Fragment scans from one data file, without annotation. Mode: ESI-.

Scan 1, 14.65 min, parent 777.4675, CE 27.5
BEGIN PEAKS
61.988, 100
END PEAKS

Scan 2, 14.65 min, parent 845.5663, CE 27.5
BEGIN PEAKS
61.988, 100
END PEAKS

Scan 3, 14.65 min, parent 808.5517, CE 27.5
BEGIN PEAKS
61.988, 100
255.233, 6
146.966, 5
305.248, 5
END PEAKS

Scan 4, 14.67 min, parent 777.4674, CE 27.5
BEGIN PEAKS
61.988, 100
END PEAKS

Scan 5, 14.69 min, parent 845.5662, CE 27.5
BEGIN PEAKS
61.988, 100
END PEAKS

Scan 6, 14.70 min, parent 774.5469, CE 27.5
BEGIN PEAKS
61.988, 100
329.249, 19
255.233, 16
78.959, 16
279.233, 14
END PEAKS

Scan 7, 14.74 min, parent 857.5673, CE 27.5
BEGIN PEAKS
61.988, 100
72.993, 6
END PEAKS

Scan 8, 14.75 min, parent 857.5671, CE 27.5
BEGIN PEAKS
61.988, 100
72.993, 7
END PEAKS

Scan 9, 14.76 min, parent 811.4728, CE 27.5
BEGIN PEAKS
61.988, 100
152.996, 14
283.266, 11
78.959, 10
284.267, 8
END PEAKS

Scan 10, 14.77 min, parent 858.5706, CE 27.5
BEGIN PEAKS
61.988, 100
75.009, 10
146.966, 6
END PEAKS

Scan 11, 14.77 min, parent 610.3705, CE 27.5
BEGIN PEAKS
61.988, 100
155.071, 39
98.335, 15
78.959, 13
END PEAKS

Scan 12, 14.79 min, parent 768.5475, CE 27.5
BEGIN PEAKS
61.988, 100
255.233, 53
305.248, 36
332.268, 21
78.959, 19
256.236, 17
331.264, 12
END PEAKS

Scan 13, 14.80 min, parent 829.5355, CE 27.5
BEGIN PEAKS
61.988, 100
331.264, 53
255.233, 53
305.248, 12
78.959, 10
146.966, 8
140.012, 6
287.277, 6
END PEAKS

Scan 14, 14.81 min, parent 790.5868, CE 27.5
BEGIN PEAKS
61.988, 100
283.267, 41
327.233, 16
283.243, 7
78.959, 6
140.012, 5
196.038, 5
END PEAKS

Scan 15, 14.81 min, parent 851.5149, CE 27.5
BEGIN PEAKS
61.988, 100
255.233, 16
331.264, 13
146.966, 7
END PEAKS

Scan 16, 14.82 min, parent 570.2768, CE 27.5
BEGIN PEAKS
61.988, 100
115.040, 35
59.014, 9
END PEAKS

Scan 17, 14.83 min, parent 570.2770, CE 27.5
BEGIN PEAKS
61.988, 100
115.040, 41
438.299, 7
59.014, 7
END PEAKS

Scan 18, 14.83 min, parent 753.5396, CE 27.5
BEGIN PEAKS
61.988, 100
255.233, 6
END PEAKS

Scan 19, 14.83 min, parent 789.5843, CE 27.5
BEGIN PEAKS
61.988, 100
283.264, 59
327.233, 23
283.243, 11
78.959, 8
140.012, 8
196.038, 5
229.196, 4
END PEAKS

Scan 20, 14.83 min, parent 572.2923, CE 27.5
BEGIN PEAKS
61.988, 100
279.233, 17
END PEAKS

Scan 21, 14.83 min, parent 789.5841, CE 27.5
BEGIN PEAKS
61.988, 100
283.266, 24
327.233, 10
78.959, 5
END PEAKS

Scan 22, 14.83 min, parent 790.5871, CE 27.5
BEGIN PEAKS
283.264, 100
327.232, 40
61.988, 33
283.241, 20
78.959, 14
140.012, 13
196.038, 9
229.195, 8
480.310, 6
59.014, 6
284.268, 5
END PEAKS

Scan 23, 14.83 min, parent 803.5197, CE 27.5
BEGIN PEAKS
61.988, 100
255.233, 10
283.264, 10
68.793, 8
END PEAKS

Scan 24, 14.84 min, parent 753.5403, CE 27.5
BEGIN PEAKS
61.988, 100
END PEAKS

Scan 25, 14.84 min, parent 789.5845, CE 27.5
BEGIN PEAKS
61.988, 100
283.267, 6
END PEAKS

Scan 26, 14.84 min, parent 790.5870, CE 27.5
BEGIN PEAKS
61.988, 100
283.267, 7
78.959, 4
END PEAKS

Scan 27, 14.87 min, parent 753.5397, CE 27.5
BEGIN PEAKS
61.988, 100
255.233, 6
78.959, 5
END PEAKS

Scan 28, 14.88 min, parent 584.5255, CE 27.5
BEGIN PEAKS
61.988, 100
68.857, 78
END PEAKS

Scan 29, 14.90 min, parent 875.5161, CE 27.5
BEGIN PEAKS
61.988, 100
283.266, 30
78.959, 9
327.232, 9
140.012, 5
END PEAKS

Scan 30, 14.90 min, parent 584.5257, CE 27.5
BEGIN PEAKS
61.988, 100
115.040, 82
END PEAKS

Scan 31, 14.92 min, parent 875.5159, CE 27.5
BEGIN PEAKS
61.988, 100
283.266, 31
140.012, 7
78.959, 7
327.233, 6
END PEAKS

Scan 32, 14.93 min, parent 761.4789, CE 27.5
BEGIN PEAKS
61.988, 100
175.113, 34
283.264, 28
78.959, 19
284.266, 19
176.116, 13
152.996, 12
END PEAKS

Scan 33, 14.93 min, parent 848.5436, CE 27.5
BEGIN PEAKS
61.988, 100
283.266, 98
78.959, 44
152.996, 26
END PEAKS

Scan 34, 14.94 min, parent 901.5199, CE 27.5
BEGIN PEAKS
101.024, 100
283.264, 94
98.335, 45
END PEAKS

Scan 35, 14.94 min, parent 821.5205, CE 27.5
BEGIN PEAKS
61.988, 100
283.265, 22
78.959, 22
101.024, 14
140.012, 13
297.243, 11
96.970, 10
152.996, 10
284.267, 9
END PEAKS

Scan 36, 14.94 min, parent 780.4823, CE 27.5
BEGIN PEAKS
283.264, 100
61.988, 67
78.959, 20
152.996, 18
END PEAKS

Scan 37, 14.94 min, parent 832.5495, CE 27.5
BEGIN PEAKS
283.267, 100
61.988, 83
78.959, 40
327.232, 26
283.241, 24
END PEAKS

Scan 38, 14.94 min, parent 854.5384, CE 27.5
BEGIN PEAKS
283.266, 100
61.988, 56
284.268, 52
327.233, 43
78.959, 26
328.235, 26
624.326, 20
318.387, 15
146.966, 5
END PEAKS

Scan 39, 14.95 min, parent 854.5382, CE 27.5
BEGIN PEAKS
283.266, 100
61.988, 62
284.269, 38
327.233, 33
78.959, 21
328.237, 20
374.211, 20
90.951, 15
72.964, 13
140.012, 12
465.683, 9
533.584, 9
192.959, 8
66.070, 8
96.912, 8
300.165, 8
348.167, 8
196.037, 8
146.966, 5
152.996, 4
END PEAKS

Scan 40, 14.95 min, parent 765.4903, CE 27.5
BEGIN PEAKS
61.988, 100
283.264, 32
284.268, 21
78.959, 10
69.034, 8
255.233, 6
140.012, 6
301.181, 5
302.185, 4
END PEAKS
